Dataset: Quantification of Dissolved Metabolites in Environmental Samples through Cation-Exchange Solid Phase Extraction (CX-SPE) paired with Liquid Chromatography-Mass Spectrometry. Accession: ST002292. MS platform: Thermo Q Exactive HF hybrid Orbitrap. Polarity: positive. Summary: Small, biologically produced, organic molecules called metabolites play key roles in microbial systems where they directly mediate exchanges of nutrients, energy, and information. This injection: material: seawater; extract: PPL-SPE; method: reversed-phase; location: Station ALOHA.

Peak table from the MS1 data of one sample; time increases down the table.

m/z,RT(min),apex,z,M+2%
208.622,11.05,2.1e5,2,-
230.618,11.05,1.4e5,-,-
462.243,11.05,1.3e5,-,-
325.238,11.05,9.8e4,-,-
211.112,11.05,8.8e4,-,-
299.201,11.05,7.3e4,-,-
421.217,11.05,6.4e4,-,-
416.301,11.05,6.3e4,-,-
424.180,11.05,6.1e4,-,-
301.216,11.05,6.8e4,-,-
330.337,11.06,1.5e5,1,-
209.077,11.06,1.3e5,-,-
393.305,11.06,1.2e5,1,-
271.206,11.07,8.3e4,-,-
496.307,11.08,8.7e4,-,-
414.304,11.08,8.6e4,-,-
540.333,11.08,6.0e4,1,-
209.077,11.09,1.3e5,-,-
106.029,11.09,9.4e4,-,-
95.050,11.12,2.5e5,-,-
188.564,11.13,3.8e5,-,-
222.547,11.13,6.3e4,-,-
94.547,11.15,8.7e4,-,-
319.191,11.15,6.2e4,-,-
408.254,11.15,3.5e5,1,-
452.280,11.15,1.9e5,1,-
209.077,11.15,1.3e5,-,-
94.546,11.15,1.2e5,-,-
124.041,11.18,9.4e4,-,-
436.285,11.18,6.3e4,-,-
165.070,11.18,6.1e4,-,-
209.077,11.20,1.4e5,-,-
364.228,11.23,2.3e5,1,-
188.564,11.24,3.7e5,-,-
414.304,11.24,1.1e5,-,-
299.258,11.24,3.0e5,1,-
91.030,11.26,1.2e5,-,-
301.217,11.27,1.8e5,1,-
124.041,11.27,9.5e4,-,-
211.985,11.27,7.7e4,-,-
188.564,11.28,3.3e5,-,-
496.422,11.28,1.2e5,1,-
222.548,11.28,6.1e4,-,-
452.395,11.30,2.5e5,1,-
126.542,11.31,6.7e4,-,-
124.041,11.32,9.1e4,-,-
116.015,11.33,1.1e5,-,-
408.369,11.34,2.7e5,1,-
395.241,11.34,1.6e5,1,-
247.133,11.34,1.2e5,2,-
209.077,11.34,1.1e5,-,-
391.342,11.34,6.5e4,-,-
364.342,11.36,1.8e5,1,-
303.232,11.37,3.7e5,1,-
348.290,11.37,1.5e5,1,-
305.248,11.37,8.1e4,-,-
328.257,11.37,6.1e4,-,-
209.077,11.38,1.3e5,-,-
320.259,11.38,1.0e5,1,-
327.253,11.39,3.0e5,-,-
403.233,11.40,2.3e5,1,-
181.014,11.40,6.9e4,-,-
94.546,11.40,1.5e5,-,-
448.291,11.40,8.1e4,-,-
425.215,11.40,7.7e4,-,-
340.264,11.42,1.7e5,1,-
222.549,11.43,6.2e4,-,-
188.564,11.43,4.1e5,-,-
209.077,11.43,1.4e5,-,-
167.549,11.44,1.3e5,-,-
182.027,11.45,6.3e4,-,-
94.546,11.46,1.3e5,-,-
253.146,11.46,6.0e4,-,-
257.227,11.46,1.0e5,-,-
114.559,11.47,9.0e4,-,-
281.248,11.48,7.2e4,-,-
246.659,11.49,2.9e5,2,-
226.146,11.49,2.3e5,2,-
124.041,11.49,9.8e4,-,-
331.285,11.49,8.2e4,-,-
111.021,11.50,3.6e5,-,-
102.092,11.50,1.7e5,-,-
415.237,11.50,7.5e4,-,-
209.077,11.51,1.5e5,-,-
91.030,11.51,1.2e5,-,-
212.033,11.53,8.3e4,-,-
280.264,11.55,8.6e4,-,-
124.042,11.55,8.5e4,-,-
209.077,11.56,1.5e5,-,-
209.043,11.58,2.6e5,-,-
102.092,11.58,1.8e5,-,-
124.041,11.58,1.0e5,-,-
386.125,11.58,6.3e4,-,-
256.264,11.59,3.7e5,1,-
209.077,11.60,1.4e5,-,-
102.092,11.61,1.7e5,-,-
94.546,11.62,1.2e5,-,-
111.021,11.63,3.7e5,-,-
285.221,11.63,2.6e5,1,-
336.326,11.63,8.5e4,-,-
181.014,11.63,7.0e4,-,-
151.035,11.64,4.1e5,-,-
209.077,11.64,1.2e5,-,-
222.550,11.64,6.1e4,-,-
102.092,11.65,1.6e5,-,-
102.092,11.66,1.7e5,-,-
270.279,11.69,4.3e5,1,-
111.021,11.69,3.4e5,-,-
282.279,11.71,7.1e4,-,-
476.280,11.73,8.0e4,-,-
111.021,11.74,3.6e5,-,-
95.050,11.76,2.1e5,-,-
91.030,11.76,1.3e5,-,-
124.041,11.76,8.7e4,-,-
102.092,11.77,1.8e5,-,-
463.131,11.78,2.8e5,1,18
485.113,11.78,1.3e5,1,-
223.064,11.78,8.3e4,-,-
297.083,11.78,7.9e4,-,-
371.102,11.78,7.5e4,-,-
480.158,11.79,3.0e5,1,21
508.189,11.79,7.9e4,1,-
209.077,11.80,1.1e5,-,-
445.121,11.80,1.0e5,-,-
95.050,11.80,1.9e5,-,-
188.564,11.81,3.4e5,-,-
283.263,11.82,4.1e5,1,-
420.290,11.82,9.9e4,-,-
265.253,11.82,8.6e4,-,-
305.248,11.83,1.5e5,1,-
94.546,11.84,1.1e5,-,-
124.041,11.84,8.1e4,-,-
95.050,11.84,1.8e5,-,-
278.910,11.87,1.1e5,-,-
102.533,11.87,4.6e5,-,-
103.032,11.87,2.3e5,-,-
95.050,11.88,1.9e5,-,-
102.092,11.88,1.6e5,-,-
171.138,11.89,3.1e5,-,-
403.306,11.89,2.0e5,1,-
448.364,11.89,1.9e5,1,-
123.046,11.91,3.2e5,-,-
181.014,11.91,6.5e4,-,-
282.279,11.93,3.3e5,1,-
124.041,11.94,9.1e4,-,-
209.077,11.95,1.1e5,-,-
270.279,11.96,1.2e5,1,-
352.321,11.96,1.7e5,1,-
200.008,11.97,2.9e5,-,-
192.062,11.97,1.5e5,-,-
288.939,11.97,8.3e4,-,-
102.092,11.97,1.6e5,-,-
124.544,11.98,5.0e5,-,-
181.048,11.98,1.8e5,-,-
209.077,11.98,1.1e5,-,-
326.306,11.99,7.3e4,-,-
188.564,12.00,3.0e5,-,-
377.248,12.01,1.7e5,1,-
286.942,12.01,2.3e5,-,-
353.121,12.01,9.1e4,-,-
181.015,12.01,6.8e4,-,-
423.243,12.03,1.0e5,1,-
309.908,12.03,8.1e4,-,-
406.217,12.06,4.6e5,1,-
102.092,12.06,1.6e5,-,-
451.275,12.06,1.5e5,1,-
188.564,12.07,3.5e5,-,-
209.077,12.07,1.4e5,-,-
111.021,12.08,4.2e5,-,-
222.550,12.09,6.2e4,-,-
181.014,12.10,6.3e4,-,-
356.316,12.11,1.2e5,1,-
443.269,12.11,9.9e4,-,-
196.017,12.11,3.7e5,-,-
240.162,12.11,3.5e5,2,-
95.050,12.11,1.8e5,-,-
359.316,12.11,1.6e5,1,-
260.675,12.12,4.0e5,2,-
367.246,12.12,8.3e4,-,-
102.092,12.12,1.6e5,-,-
181.014,12.12,6.0e4,-,-
310.311,12.13,7.6e4,1,-
222.551,12.14,6.0e4,-,-
479.096,12.16,1.5e5,-,-
124.041,12.17,8.4e4,-,-
91.030,12.18,1.3e5,-,-
151.035,12.19,4.2e5,-,-
549.417,12.19,6.4e4,-,-
308.295,12.19,1.0e5,-,-
181.015,12.19,6.8e4,-,-
188.564,12.21,3.3e5,-,-
114.017,12.21,2.9e5,-,-
354.337,12.21,1.2e5,1,-
209.077,12.21,1.1e5,-,-
124.041,12.21,9.0e4,-,-
520.313,12.21,6.4e4,-,-
188.564,12.23,3.0e5,-,-
326.840,12.24,7.3e4,-,-
384.326,12.25,8.1e4,1,-
271.275,12.26,3.9e5,1,-
